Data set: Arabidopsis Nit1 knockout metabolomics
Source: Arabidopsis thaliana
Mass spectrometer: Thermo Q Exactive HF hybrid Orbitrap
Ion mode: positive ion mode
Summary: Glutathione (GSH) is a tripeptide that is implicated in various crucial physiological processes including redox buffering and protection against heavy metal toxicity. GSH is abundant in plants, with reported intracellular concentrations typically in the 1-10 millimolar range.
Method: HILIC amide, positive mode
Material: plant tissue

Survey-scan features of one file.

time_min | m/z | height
2.77 | 322.187 | 9.2e5
2.78 | 144.138 | 1.2e6
2.78 | 320.134 | 9.1e5
2.78 | 156.138 | 2.9e6
2.79 | 118.123 | 4.1e6
2.79 | 114.128 | 2.7e6
2.80 | 100.076 | 7.0e6
2.80 | 88.076 | 2.9e6
2.80 | 282.155 | 1.4e6
2.81 | 95.013 | 1.3e6
2.81 | 114.128 | 6.7e6
2.81 | 109.076 | 2.4e6
2.81 | 132.138 | 1.9e6
2.84 | 409.111 | 7.4e6
2.84 | 227.080 | 7.1e6
2.84 | 113.023 | 6.3e6
2.84 | 364.088 | 5.8e6
2.84 | 386.121 | 5.8e6
2.84 | 119.107 | 4.3e6
2.84 | 225.066 | 3.7e6
2.84 | 97.029 | 2.7e6
2.84 | 204.113 | 2.5e6
2.84 | 347.061 | 2.4e6
2.84 | 121.076 | 2.1e6
2.84 | 207.056 | 2.0e6
2.84 | 209.129 | 1.7e6
2.84 | 225.136 | 1.3e6
2.84 | 433.190 | 1.2e6
2.84 | 92.037 | 1.2e6
2.84 | 181.086 | 1.1e6
2.84 | 179.070 | 1.1e6
2.84 | 176.043 | 9.3e5
2.84 | 281.160 | 5.5e6
2.84 | 795.232 | 2.1e6
2.84 | 225.013 | 1.0e6
2.84 | 679.203 | 9.6e5
2.85 | 811.206 | 1.0e6
2.87 | 88.076 | 2.9e6
2.87 | 142.098 | 2.0e6
2.87 | 74.097 | 1.4e6
2.87 | 181.145 | 9.2e5
2.88 | 147.044 | 6.2e6
2.88 | 119.049 | 3.8e6
2.88 | 91.054 | 3.6e6
2.88 | 111.092 | 3.2e6
2.88 | 192.042 | 2.1e6
2.88 | 193.050 | 1.6e6
2.88 | 790.277 | 1.6e6
2.88 | 242.103 | 1.4e6
2.88 | 368.084 | 1.1e6
2.89 | 432.187 | 4.5e6
2.89 | 101.037 | 1.1e6
2.90 | 130.123 | 2.2e6
2.91 | 88.076 | 2.8e6
2.91 | 219.113 | 1.6e6
2.94 | 598.250 | 4.5e6
2.94 | 568.240 | 1.7e6
2.94 | 113.035 | 1.6e6
2.94 | 191.143 | 1.4e6
2.94 | 325.107 | 1.4e6
2.94 | 190.108 | 1.3e6
2.94 | 200.092 | 1.2e6
2.94 | 289.056 | 1.0e6
2.94 | 69.529 | 1.0e6
2.95 | 538.229 | 4.8e6
2.95 | 299.053 | 2.8e6
2.95 | 124.087 | 1.6e6
2.95 | 194.118 | 1.5e6
2.95 | 95.086 | 1.6e6
2.97 | 476.228 | 1.8e6
2.99 | 198.113 | 1.1e6
2.99 | 117.073 | 1.1e6
2.99 | 139.915 | 1.4e6
3.00 | 195.065 | 1.2e6
3.00 | 342.213 | 9.2e5
3.01 | 113.035 | 3.0e6
3.02 | 151.076 | 1.4e6
3.02 | 146.064 | 5.3e6
3.02 | 149.096 | 5.2e6
3.02 | 189.128 | 4.5e6
3.02 | 123.081 | 2.8e6
3.02 | 119.086 | 2.2e6
3.02 | 179.143 | 2.1e6
3.02 | 113.060 | 1.9e6
3.02 | 165.128 | 1.4e6
3.02 | 143.082 | 9.2e5
3.03 | 161.133 | 4.3e6
3.03 | 141.041 | 3.4e6
3.03 | 425.158 | 3.1e6
3.03 | 83.060 | 9.7e5
3.03 | 339.108 | 9.5e5
3.04 | 95.086 | 7.4e6
3.04 | 135.117 | 6.2e6
3.04 | 381.114 | 4.9e6
3.04 | 163.112 | 4.4e6
3.04 | 346.077 | 4.1e6
3.04 | 204.114 | 3.7e6
3.04 | 88.076 | 2.9e6
3.04 | 432.260 | 1.9e6
3.04 | 107.086 | 9.8e5
3.04 | 146.064 | 5.1e6
3.04 | 97.076 | 2.6e6
3.04 | 192.069 | 2.4e6
3.04 | 296.171 | 2.3e6
3.04 | 114.092 | 1.4e6
3.04 | 114.055 | 1.2e6
3.04 | 92.037 | 1.2e6
3.04 | 197.117 | 1.1e6
3.05 | 124.087 | 2.1e6
3.06 | 99.092 | 9.4e5
3.07 | 100.076 | 6.5e6
3.07 | 128.107 | 3.7e6
3.07 | 180.102 | 3.4e6
3.09 | 102.092 | 9.5e5
3.10 | 102.821 | 1.1e6
3.10 | 105.417 | 1.1e6
3.12 | 74.097 | 9.4e5
3.12 | 310.150 | 3.1e6
3.12 | 450.213 | 2.5e6
3.12 | 328.197 | 1.8e6
3.13 | 180.087 | 3.4e6
3.13 | 133.079 | 2.4e6
3.13 | 241.143 | 2.4e6
3.13 | 784.583 | 9.6e5
3.14 | 782.569 | 3.3e6
3.14 | 223.133 | 1.3e6
3.14 | 503.192 | 1.3e6
3.14 | 341.139 | 1.2e6
3.16 | 120.084 | 4.2e6
3.16 | 118.065 | 2.2e6
3.17 | 373.129 | 2.3e6
3.17 | 144.113 | 9.1e5
3.18 | 268.264 | 2.8e6
3.18 | 119.053 | 1.7e6
3.18 | 165.128 | 1.1e6
3.18 | 390.176 | 9.5e5
3.19 | 193.086 | 2.0e6
3.19 | 208.137 | 1.5e6
3.19 | 426.176 | 1.0e6
3.20 | 223.118 | 8.1e6
3.20 | 145.050 | 5.7e6
3.20 | 175.060 | 5.6e6
3.20 | 85.029 | 5.6e6
3.20 | 176.038 | 3.5e6
3.20 | 340.052 | 3.4e6
3.20 | 163.060 | 3.2e6
3.20 | 163.076 | 1.8e6
3.20 | 261.074 | 1.6e6
3.20 | 210.097 | 1.6e6
3.20 | 783.573 | 1.5e6
3.20 | 99.081 | 1.0e6
3.20 | 165.077 | 9.2e5
3.20 | 99.092 | 4.7e6
3.20 | 88.076 | 3.0e6
3.20 | 125.107 | 2.5e6
3.20 | 130.065 | 1.9e6
3.20 | 172.061 | 1.5e6
3.22 | 97.029 | 3.5e6
3.22 | 127.039 | 2.9e6
3.22 | 137.060 | 1.1e6
3.22 | 131.049 | 1.0e6
3.22 | 162.076 | 1.0e6
3.22 | 109.029 | 9.1e5
3.23 | 369.118 | 7.9e6
3.23 | 114.103 | 3.5e6
3.23 | 412.121 | 2.5e6
3.23 | 204.087 | 1.9e6
3.24 | 174.103 | 5.0e6
3.24 | 780.554 | 3.7e6
3.24 | 130.065 | 3.5e6
3.24 | 486.234 | 1.8e6
3.24 | 83.086 | 1.4e6
3.24 | 133.032 | 1.3e6
3.24 | 486.306 | 9.3e5
3.25 | 196.097 | 1.3e6
3.26 | 241.148 | 1.4e6
3.27 | 133.032 | 6.2e6
3.27 | 151.042 | 7.4e6
3.27 | 88.076 | 3.0e6
3.27 | 83.060 | 2.1e6
3.27 | 191.143 | 2.1e6
3.27 | 781.558 | 2.0e6
3.27 | 142.050 | 1.9e6
3.27 | 418.208 | 1.7e6
3.27 | 200.092 | 9.7e5
3.28 | 69.045 | 4.2e6
3.30 | 133.032 | 5.3e6
3.30 | 220.134 | 9.9e5
3.30 | 85.029 | 3.3e6
3.30 | 171.149 | 2.2e6
3.32 | 127.039 | 1.7e6
3.32 | 90.055 | 1.4e6
3.33 | 202.108 | 6.9e6
3.33 | 129.102 | 6.0e6
3.33 | 406.244 | 3.4e6
3.33 | 184.097 | 2.3e6
3.33 | 221.116 | 1.9e6
3.33 | 227.164 | 1.8e6
3.33 | 393.058 | 1.6e6
3.33 | 372.129 | 1.6e6
3.33 | 92.037 | 1.5e6
3.33 | 207.054 | 1.2e6
3.33 | 400.161 | 1.2e6
3.33 | 413.156 | 1.0e6
3.33 | 207.056 | 9.7e5
3.33 | 365.091 | 9.3e5
3.33 | 225.059 | 9.2e5
3.35 | 364.088 | 5.7e6
3.35 | 347.061 | 2.5e6
3.36 | 175.039 | 5.1e6
3.36 | 386.121 | 4.0e6
3.36 | 147.044 | 3.7e6
3.36 | 409.111 | 3.5e6
3.36 | 432.187 | 3.4e6
3.36 | 91.054 | 2.1e6
3.36 | 119.049 | 1.8e6
3.36 | 139.076 | 1.5e6
3.36 | 150.059 | 1.2e6
3.36 | 192.042 | 1.2e6
3.36 | 427.082 | 1.0e6
3.36 | 194.121 | 9.9e5
3.36 | 86.060 | 9.9e5
3.37 | 100.076 | 7.3e6
3.39 | 225.093 | 1.1e6
3.41 | 227.080 | 3.1e6
3.41 | 225.087 | 1.9e6
3.42 | 88.076 | 2.9e6
3.42 | 92.037 | 1.1e6
3.42 | 165.128 | 9.1e5
3.43 | 95.086 | 3.6e6
3.43 | 445.255 | 2.9e6
3.43 | 174.076 | 2.8e6
3.43 | 296.134 | 2.7e6
3.43 | 756.554 | 2.7e6
3.43 | 425.158 | 2.6e6
3.43 | 104.071 | 2.5e6
3.43 | 758.570 | 2.5e6
3.43 | 388.205 | 1.9e6
3.43 | 778.539 | 1.7e6
3.43 | 113.060 | 9.3e5
3.44 | 189.128 | 5.1e6
3.44 | 123.081 | 1.4e6
3.44 | 432.260 | 1.4e6
3.44 | 305.150 | 1.1e6
3.45 | 192.077 | 6.8e6
3.45 | 282.156 | 3.7e6
3.45 | 135.117 | 3.2e6
3.45 | 149.096 | 2.5e6
3.45 | 163.112 | 2.4e6
3.45 | 119.086 | 1.3e6
3.45 | 111.055 | 1.2e6
3.45 | 192.051 | 9.4e5
3.45 | 179.143 | 9.9e5
3.45 | 123.117 | 9.3e5
3.47 | 139.050 | 2.6e6
3.47 | 161.133 | 2.4e6
3.47 | 162.076 | 2.2e6
3.47 | 120.045 | 1.9e6
3.47 | 353.192 | 1.6e6
3.47 | 174.113 | 1.3e6
3.47 | 144.066 | 1.2e6
3.49 | 381.114 | 2.5e6
3.49 | 346.077 | 2.0e6
3.50 | 118.065 | 3.4e6
3.53 | 126.055 | 1.3e6
3.53 | 262.165 | 1.3e6
3.53 | 146.064 | 7.3e6
3.53 | 156.113 | 5.1e6
3.55 | 268.139 | 5.1e6
3.55 | 118.065 | 4.6e6
3.55 | 340.052 | 2.5e6
3.55 | 538.229 | 2.5e6
3.55 | 144.045 | 2.1e6
3.55 | 209.117 | 1.9e6
3.55 | 241.143 | 1.8e6
3.55 | 362.064 | 1.6e6
3.55 | 209.140 | 1.5e6
3.55 | 598.250 | 1.3e6
3.55 | 220.082 | 1.2e6
3.55 | 137.060 | 1.1e6
3.55 | 100.076 | 6.7e6
3.55 | 130.065 | 4.3e6
3.58 | 158.027 | 4.2e6
3.59 | 118.065 | 3.9e6
3.60 | 156.113 | 5.6e6
3.60 | 139.915 | 4.3e6
3.60 | 343.118 | 2.0e6
3.60 | 240.866 | 2.0e6
3.60 | 373.129 | 1.9e6
3.60 | 393.059 | 1.3e6
3.60 | 289.056 | 1.2e6
3.60 | 193.086 | 1.2e6
3.60 | 341.818 | 9.7e5
3.61 | 205.050 | 4.5e6
3.61 | 84.045 | 2.0e6
3.62 | 147.065 | 1.1e6
3.62 | 328.143 | 5.4e6
3.62 | 229.144 | 5.2e6
3.62 | 184.061 | 4.8e6
3.62 | 130.065 | 2.9e6
3.62 | 213.149 | 2.8e6
3.62 | 135.117 | 1.6e6
3.62 | 160.061 | 1.4e6
3.62 | 227.128 | 1.3e6
3.62 | 344.098 | 1.3e6
3.62 | 202.126 | 1.3e6
3.62 | 355.115 | 1.2e6
3.62 | 98.060 | 1.2e6
3.62 | 165.055 | 1.1e6
3.62 | 254.103 | 1.0e6
3.62 | 163.075 | 9.3e5
3.63 | 571.473 | 4.3e6
3.63 | 760.513 | 4.0e6
3.63 | 240.087 | 3.9e6
3.63 | 228.087 | 2.9e6
3.63 | 174.076 | 2.6e6
3.63 | 573.489 | 2.3e6
3.63 | 264.127 | 2.0e6
3.63 | 762.528 | 2.0e6
3.63 | 212.103 | 2.0e6
3.63 | 263.095 | 1.6e6
3.63 | 575.505 | 1.4e6
3.63 | 140.034 | 1.3e6
3.63 | 400.161 | 1.3e6
3.63 | 200.092 | 1.3e6
3.63 | 141.055 | 1.3e6
3.63 | 114.055 | 1.2e6
3.63 | 185.117 | 1.2e6
3.63 | 195.123 | 9.9e5
3.65 | 154.050 | 2.6e6
3.66 | 146.064 | 6.2e6
3.66 | 130.159 | 1.3e6
3.66 | 558.191 | 9.1e5
3.69 | 118.065 | 1.9e6
3.69 | 61.040 | 1.5e6
3.72 | 118.065 | 1.9e6
3.74 | 393.059 | 1.2e6
3.74 | 282.061 | 9.9e5
3.74 | 176.092 | 2.6e6
3.74 | 136.062 | 1.5e6
3.75 | 88.076 | 3.6e6
3.78 | 144.982 | 4.1e6
3.78 | 118.065 | 2.0e6
3.81 | 138.055 | 6.9e6
3.81 | 378.176 | 3.6e6
3.81 | 233.059 | 1.8e6
3.81 | 282.098 | 1.0e6
3.81 | 399.106 | 9.9e5
3.82 | 199.097 | 1.0e6
3.83 | 118.065 | 2.0e6
3.83 | 310.150 | 1.3e6
3.85 | 144.982 | 4.0e6
3.85 | 88.076 | 3.4e6
3.86 | 230.103 | 1.9e6
3.86 | 61.040 | 1.4e6
3.89 | 124.039 | 7.3e6
3.91 | 174.113 | 9.9e5
3.92 | 146.064 | 4.9e6
3.92 | 282.155 | 3.8e6
3.92 | 130.050 | 3.2e6
3.92 | 85.065 | 2.1e6
3.92 | 353.192 | 1.6e6
3.93 | 88.076 | 3.4e6
3.93 | 303.084 | 1.9e6
3.94 | 425.158 | 2.1e6
3.94 | 409.184 | 1.0e6
3.97 | 135.102 | 2.9e6
3.98 | 61.040 | 1.1e6
4.00 | 84.045 | 1.1e6
4.01 | 146.064 | 4.9e6
4.01 | 163.075 | 2.1e6
4.01 | 130.159 | 1.5e6
4.01 | 92.037 | 1.2e6
4.03 | 118.065 | 2.5e6
4.04 | 88.076 | 3.5e6
4.04 | 148.061 | 2.6e6
4.07 | 131.049 | 6.6e6
4.07 | 162.055 | 6.3e6
4.07 | 146.064 | 4.7e6
4.07 | 365.121 | 4.1e6
4.07 | 118.065 | 2.8e6
4.07 | 103.054 | 2.3e6
4.07 | 406.208 | 2.1e6
4.07 | 362.064 | 2.0e6
4.07 | 427.137 | 1.7e6
4.07 | 314.146 | 1.7e6
4.07 | 323.164 | 1.4e6
4.07 | 425.121 | 9.0e5
4.10 | 131.049 | 3.8e6
4.17 | 335.111 | 6.3e6
4.17 | 342.213 | 1.8e6
4.17 | 225.087 | 1.3e6
4.19 | 127.039 | 3.4e6
4.20 | 130.159 | 1.8e6
4.20 | 297.155 | 1.0e6
4.20 | 319.137 | 4.2e6
4.23 | 170.118 | 5.5e6
4.23 | 395.132 | 4.8e6
4.23 | 327.048 | 3.4e6
4.23 | 401.121 | 1.3e6
